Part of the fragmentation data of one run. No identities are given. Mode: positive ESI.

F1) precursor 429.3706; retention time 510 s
m/e  norm. int.
373.2970  64
176.9701  15
165.0970  100

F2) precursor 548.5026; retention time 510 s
m/e  norm. int.
548.5087  53
531.4766  31
531.4131  21
475.4043  100
419.3519  81
345.2067  4
219.1748  7
167.0728  33
149.0591  56
107.0514  24

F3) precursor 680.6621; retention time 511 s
m/e  norm. int.
680.6602  88
670.6046  5
663.4471  100
607.3843  27
551.3265  19
495.2597  18
439.2000  6
383.3288  4
369.3527  5
59.0635  15

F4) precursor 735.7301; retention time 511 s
m/e  norm. int.
735.7305  100
648.6248  8
630.6132  25
612.6069  3
604.6040  3
282.2759  3
264.2651  7
88.1130  40

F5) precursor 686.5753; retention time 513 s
m/e  norm. int.
686.5781  100
668.5695  5
651.5767  2
651.4110  2
635.3962  26
430.3383  6
385.3326  21
369.3525  18
355.0578  5
341.0359  4
341.0176  4
149.0182  2

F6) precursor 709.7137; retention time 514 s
m/e  norm. int.
709.7195  100
692.4849  8
630.6422  8
622.6035  27
604.5966  45
504.4249  5
313.2693  5
264.2736  4
88.1126  58
59.0632  10

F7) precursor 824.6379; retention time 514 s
m/e  norm. int.
824.6414  100
765.5731  19
184.0725  12

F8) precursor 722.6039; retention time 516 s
m/e  norm. int.
722.5953  57
705.5085  8
687.5643  13
581.5336  4
369.3480  100
319.2254  10
301.2142  4
243.2072  5

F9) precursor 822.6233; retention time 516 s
m/e  norm. int.
822.6301  100
805.0987  2
762.5943  2
549.4083  6
491.3747  1
462.3774  21
431.2672  7
415.1987  1
361.2600  2
184.0747  3

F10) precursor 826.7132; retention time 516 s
m/e  norm. int.
826.7117  24
808.6934  100
767.5916  7
646.6450  42
628.6315  11
616.6335  6
436.3376  7
391.2851  4
264.2665  24
184.0733  7

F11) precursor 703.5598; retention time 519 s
m/e  norm. int.
703.5583  100
429.0959  3
372.1015  4
355.0720  9
335.2120  15
222.0837  3
184.0775  13

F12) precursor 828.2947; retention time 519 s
m/e  norm. int.
809.6895  100
647.6547  36
184.0761  19
88.1117  66

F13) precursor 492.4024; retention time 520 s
m/e  norm. int.
475.2972  49
419.2259  11
363.1920  5
363.1706  26
307.1103  14
251.0546  5
102.1283  100

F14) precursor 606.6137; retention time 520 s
m/e  norm. int.
606.6097  100
588.6298  5
588.6049  38
526.4268  9
266.2813  39

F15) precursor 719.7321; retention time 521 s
m/e  norm. int.
719.7294  100
701.5536  35
684.6104  15
659.6240  15
656.6279  19
651.6250  10
614.6100  5
604.5381  9
369.3550  7
369.3469  18
333.2062  3
259.2342  3
184.0719  9
88.1121  34

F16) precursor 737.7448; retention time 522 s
m/e  norm. int.
737.7421  100
720.5676  8
702.5944  5
702.5659  2
651.6394  6
650.6411  22
619.6025  4
618.6392  5
618.6154  5
618.6058  2
579.5485  7
445.3505  3
432.2966  4
418.3234  2
266.2768  2
184.0702  3
102.1280  34
89.1158  2
88.1147  16
59.0647  7

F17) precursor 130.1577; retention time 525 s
m/e  norm. int.
130.1577  100
88.1104  23

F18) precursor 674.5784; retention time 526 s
m/e  norm. int.
674.5804  100
657.4860  16
656.6538  3
545.3100  1
369.3516  1
133.0867  2

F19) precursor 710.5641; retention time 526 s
m/e  norm. int.
710.5620  23
633.5215  100
577.4758  18
577.4540  23
575.4509  6
575.4255  5
311.1612  7
255.1007  4

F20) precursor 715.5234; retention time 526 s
m/e  norm. int.
715.5192  100
655.5136  4
655.4987  23
655.4697  7
615.5161  11
419.3004  2
311.1720  13

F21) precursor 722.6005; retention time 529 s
m/e  norm. int.
722.5997  45
705.4973  68
687.5768  8
669.5520  6
635.5386  8
579.3678  8
579.3450  5
453.2109  6
371.3587  5
370.3585  4
369.3481  100
273.2484  4
175.1473  5

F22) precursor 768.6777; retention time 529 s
m/e  norm. int.
768.6720  100
708.5930  1
692.5547  2
688.4974  2
686.6341  1
632.5016  1
627.5317  7
579.5399  7
579.5189  8
495.4003  11
467.3673  21
282.2756  1
184.0740  12
119.0298  2
88.1126  15

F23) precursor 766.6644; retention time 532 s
m/e  norm. int.
766.6661  100
749.4750  2
725.5175  2
707.5147  3
648.5510  2
581.5708  1
581.5328  4
369.3430  1
257.1185  1
184.0716  10
175.0985  1
102.1314  1
88.1127  23

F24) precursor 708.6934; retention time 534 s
m/e  norm. int.
708.6899  100
691.5721  1
673.5678  1
650.6415  2
632.6316  4
614.6056  1
593.5014  1
575.4954  2
547.4645  3
521.4517  2
519.4416  3
493.4190  1
491.4043  4
465.3837  2
463.3792  2
437.3597  3
435.3449  1
411.3454  4
409.3300  3
264.2659  2
88.1117  1
59.0630  12

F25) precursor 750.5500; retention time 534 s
m/e  norm. int.
750.5520  100
705.4833  2
650.6478  11
633.6428  17
632.6556  2
632.6165  5
433.3496  4
359.2753  5
343.1616  2
343.1425  3
264.2707  10
163.0700  3
88.1136  13
59.0629  1

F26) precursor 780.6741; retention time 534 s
m/e  norm. int.
780.6686  100
763.6185  22
762.6401  7
745.6367  4
745.6111  15
744.4606  5
721.4885  17
721.4664  3
633.5278  13
633.5045  11
597.4943  13
577.5192  5
577.4554  29
575.4954  6
521.4131  12
361.2885  10
323.2095  7
257.1136  13
184.0758  19
184.0699  6
146.9851  3
88.1238  7

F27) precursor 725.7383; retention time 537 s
m/e  norm. int.
708.5098  35
666.4733  43
652.6422  42
650.6355  34
638.6280  100
634.6368  81
633.6179  66
632.6555  50
632.6281  66
620.5029  58
413.2674  13
370.3522  76
369.3702  6
369.3488  25
357.1971  31
335.2189  33
335.1259  42
264.2686  29
88.1135  50
76.0805  9
74.0951  6

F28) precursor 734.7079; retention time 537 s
m/e  norm. int.
734.6972  46
717.5998  28
717.5847  35
699.5803  21
635.6747  26
633.6410  13
573.4803  53
547.4621  31
545.4520  49
519.4360  80
517.4198  30
491.4347  17
491.4104  55
463.3748  75
439.3751  8
437.3575  100
385.0095  15
369.3426  8
327.0739  33
184.0709  52
59.0741  10
59.0630  20

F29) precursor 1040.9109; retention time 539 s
m/e  norm. int.
650.6381  47
632.6283  100
614.6214  7
264.2676  7

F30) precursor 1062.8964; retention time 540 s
m/e  norm. int.
1062.8898  51
1045.8365  12
672.6212  100
413.2645  12

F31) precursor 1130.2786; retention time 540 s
m/e  norm. int.
1130.2910  100
1042.7834  1
766.4138  1
739.7419  11
738.7607  7
738.7336  2
737.7335  2
672.6384  1
672.6138  1
652.6497  1
519.1406  1
519.1254  2
503.0915  2
479.3887  3
445.1130  11
429.0859  7
371.0991  16
359.0242  2
355.0660  10
341.0166  2
281.0492  2
88.1147  2

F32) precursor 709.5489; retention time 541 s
m/e  norm. int.
709.5469  100
668.2252  1
664.4218  1
646.6403  1
632.6289  1
604.5303  1
550.4916  1
436.3477  1
412.3556  1
411.3398  1
410.3390  1
409.3262  2
341.2061  6
323.1975  3
88.1125  1
59.0623  3

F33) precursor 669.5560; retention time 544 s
m/e  norm. int.
634.5903  25
372.2265  11
369.3508  100
368.3822  7
313.2824  5
301.2114  8
301.1751  6
296.3008  5
287.2739  6
283.2199  5
282.2755  8
279.1117  5
279.0922  22
278.2850  51
264.2726  10
259.2433  4
247.2453  6
161.1338  6
147.1147  15
135.1190  9

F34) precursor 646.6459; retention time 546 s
m/e  norm. int.
646.6423  100
628.6322  11
616.6254  3
370.3550  3
369.3468  2
368.3943  3
296.2968  7
292.3004  4
282.2753  4
278.2845  30
266.2822  3
264.2679  19
252.2667  2

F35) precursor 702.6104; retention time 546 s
m/e  norm. int.
702.6080  100
685.5516  5
685.5257  5
684.6428  5
684.5911  5
644.5454  5
642.5029  23
642.4700  3
445.1138  3
429.0842  8
371.1137  3
371.0982  17
370.3485  5
369.3578  3
369.3402  4
355.0742  6
334.2109  8
333.2067  8
297.0804  3
184.0732  10

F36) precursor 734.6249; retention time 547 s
m/e  norm. int.
734.6187  100
717.5988  5
699.6066  4
699.5787  3
627.2476  2
601.5106  4
575.5010  38
573.4807  2
547.4689  4
521.4598  2
521.4409  2
491.3873  2
489.3860  3
463.3692  7
461.3581  12
439.3789  6
437.3571  12
435.3552  2
435.3393  4
361.3105  3
327.0770  3
184.0727  15

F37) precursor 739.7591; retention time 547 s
m/e  norm. int.
739.7672  100
737.1708  2
722.5854  13
722.5585  4
704.6675  5
652.6556  34
648.6456  5
634.6426  15
621.5051  50
620.4969  28
619.5052  6
597.4904  4
564.4532  3
508.3963  8
349.1997  6
323.2994  6
88.1134  45
59.0721  3

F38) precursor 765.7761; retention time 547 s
m/e  norm. int.
765.7764  100
665.6476  3
648.6718  4
646.6602  3
580.5354  51
579.5432  5
579.5179  3
511.3808  3
447.3214  4
415.0162  3
414.2685  3
369.3633  3
184.0741  3
102.1286  60
88.1140  4

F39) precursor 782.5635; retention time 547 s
m/e  norm. int.
782.5624  100
723.4921  2
599.4895  1
577.5087  1
408.4252  3
407.4218  1
390.4192  1
340.0030  1
184.0728  19

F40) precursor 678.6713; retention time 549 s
m/e  norm. int.
678.6697  69
661.5656  6
660.6586  100
642.6407  7
637.5558  5
580.5349  7
369.3470  15
328.3203  4
292.3066  5
278.2852  10
264.2664  15

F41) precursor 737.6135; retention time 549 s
m/e  norm. int.
737.6031  100
720.5883  12
702.5814  4
702.5578  3
619.4988  66
507.3878  7

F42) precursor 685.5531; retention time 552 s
m/e  norm. int.
685.5622  100
552.5060  30
551.4915  5
524.4730  26
523.4724  17
496.4457  15
495.4421  7
468.4040  29
467.4288  4
467.4035  4
440.3810  18
439.3827  17
430.0774  5
429.0940  8
412.3524  40
411.3557  17
411.3380  20
384.3136  12
383.3157  13
371.3716  4
369.3472  21
342.0228  4

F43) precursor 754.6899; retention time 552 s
m/e  norm. int.
754.6833  100
696.6456  95
695.5388  10
636.5095  10
551.4952  72
523.4753  15
481.3649  9
455.3521  6
184.0781  11
89.1177  7
88.1130  21

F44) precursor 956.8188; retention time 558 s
m/e  norm. int.
956.8055  100
939.7251  6
939.6923  23
939.6559  7
921.7532  19
920.7125  5
903.7347  5
898.7394  4
896.5871  4
896.4814  4
649.5291  6
649.5067  16
647.4968  66
645.4826  63
637.4727  10
635.4681  4
611.4634  6
603.5279  9
577.5258  6
445.3598  6
429.3736  30
88.1139  7

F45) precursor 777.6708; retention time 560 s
m/e  norm. int.
777.6683  100
759.6064  5
575.4722  1
460.3838  2
446.1136  1
184.0760  1
88.1125  5
59.0619  10

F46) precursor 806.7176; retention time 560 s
m/e  norm. int.
789.6547  19
789.6167  5
789.4700  5
788.6417  22
771.6498  11
747.4799  16
711.3372  7
623.4945  19
603.5260  34
577.5085  42
575.5071  100
549.5027  17
549.4786  40
547.4653  14
521.4666  6
521.4435  7
509.4249  6
495.4396  69
416.2551  11
415.2781  5
184.0739  65
88.1121  17

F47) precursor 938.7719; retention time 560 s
m/e  norm. int.
921.7562  30
921.6971  10
903.7440  100
885.7256  8
878.4908  8
665.5184  24
651.5253  27
645.4651  11
639.4822  16
625.5186  44
621.4866  15
619.5085  8
619.4740  14
619.4512  19
617.5112  52
603.5337  12
603.5189  8
601.5068  13
591.4983  21
577.5104  74
575.5019  12
184.0774  8

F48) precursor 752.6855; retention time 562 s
m/e  norm. int.
752.6852  100
611.5199  2
368.3308  1
361.2738  7
88.1128  32

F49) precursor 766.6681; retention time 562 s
m/e  norm. int.
766.6667  100
749.5877  2
749.5057  3
748.6309  1
706.5389  1
690.5722  4
661.6508  1
642.6484  1
619.5068  9
619.4680  1
581.5576  1
581.5375  1
578.5184  3
492.3956  1
273.2681  1
184.0720  4
102.1294  4
88.1130  16

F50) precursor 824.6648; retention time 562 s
m/e  norm. int.
824.6572  100
807.6362  5
806.7395  9
806.7135  3
806.5513  2
764.5507  2
762.4819  4
623.5295  2
623.4952  9
551.4601  1
544.5153  2
527.4093  2
525.3873  1
505.4223  8
503.4098  2
503.3980  2
502.4828  1
479.3997  3
335.1945  2
264.2695  5
184.0723  7
88.1105  2

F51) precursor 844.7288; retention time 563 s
m/e  norm. int.
844.7409  100
827.6702  32
827.6379  23
826.6724  8
826.5872  6
810.5971  6
809.7435  9
786.5878  56
757.5505  6
747.5596  5
659.6085  6
588.4701  7
577.5049  11
571.4724  6
559.4930  8
547.4838  10
535.4712  33
533.4585  36
407.1906  8
243.0721  7
184.0737  19
88.1105  6

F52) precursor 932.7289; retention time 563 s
m/e  norm. int.
932.7222  100
915.6998  11
647.5022  1
633.5201  1
633.4919  1
631.4871  2
625.5179  2
623.4974  24
621.4830  26
613.4796  4
611.4537  2
605.5457  3
597.4883  1
587.4586  2
339.2854  2
337.2730  3
88.1135  1

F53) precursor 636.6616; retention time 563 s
m/e  norm. int.
636.6589  100
619.4453  2
618.6469  34
618.5131  3
601.5342  2
601.5013  2
539.4017  2
368.3894  12
368.3814  5
286.3082  8
268.2996  32

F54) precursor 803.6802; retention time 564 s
m/e  norm. int.
803.6785  52
413.2641  100

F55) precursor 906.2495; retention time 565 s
m/e  norm. int.
906.2506  100
889.2051  1
651.1445  2
503.1115  3
429.0882  18
415.0336  2
400.9830  1
355.0687  12
341.0169  4
281.0481  4
267.0031  1
225.0464  1
221.0854  3
207.0342  1

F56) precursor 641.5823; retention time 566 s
m/e  norm. int.
624.6138  11
369.3522  100
309.2740  5
257.2304  5

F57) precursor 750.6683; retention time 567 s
m/e  norm. int.
750.6656  100
732.7214  1
715.5743  1
589.5171  1
575.5012  5
563.5060  1
561.4855  4
549.4822  4
547.4678  3
507.4396  1
505.4254  2
493.4233  1
491.4034  3
479.3986  2
477.3908  4
467.4107  1
453.3897  5
451.3739  2
88.1131  18

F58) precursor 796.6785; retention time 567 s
m/e  norm. int.
796.6835  13
763.5010  5
745.4886  5
714.6176  4
707.6135  29
620.5130  100
184.0746  9

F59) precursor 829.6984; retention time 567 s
m/e  norm. int.
829.6921  100
827.0189  2
812.6733  4
812.5165  1
770.4642  7
727.4951  2
646.4658  2
624.5115  4
620.5114  1
237.1739  1
219.1268  1
185.0720  2
184.0711  6
88.1086  1
59.0627  4

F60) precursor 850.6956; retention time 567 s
m/e  norm. int.
833.6599  100
832.7570  36
832.5561  33
817.6518  30
815.6816  48
815.6513  50
799.6313  56
790.6481  64
788.5244  41
730.4310  28
649.5083  40
577.5185  37
577.4863  54
565.3583  37
563.3382  35
551.4629  93
537.4920  24
505.4242  58
503.4060  45
355.0636  24
223.0837  33
184.0735  59

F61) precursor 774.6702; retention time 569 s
m/e  norm. int.
774.6630  100
757.5479  5
756.7421  7
756.5486  36
740.5449  2
714.3722  2
689.5761  20
579.5425  2
579.5282  5
573.4947  3
535.4569  1
520.5026  3
518.5067  4
518.4825  14
492.4695  4
477.4267  5
264.2590  7
236.2449  9
184.0741  33
88.1131  12

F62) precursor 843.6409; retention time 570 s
m/e  norm. int.
843.6413  100
826.5297  1
825.7184  1
825.5777  1
718.6619  1
589.4247  1
563.4183  2
561.3919  1
184.0717  1

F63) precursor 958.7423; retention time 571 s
m/e  norm. int.
958.7332  100
941.7219  24
898.5927  4
881.6683  2
881.5782  4
851.5292  2
650.2929  2
649.5165  40
647.4974  32
645.4731  6
637.4678  2
623.5065  2
613.4700  7
605.5486  2

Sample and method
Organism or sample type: Homo sapiens
Clinical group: control
Material: plasma
Dataset: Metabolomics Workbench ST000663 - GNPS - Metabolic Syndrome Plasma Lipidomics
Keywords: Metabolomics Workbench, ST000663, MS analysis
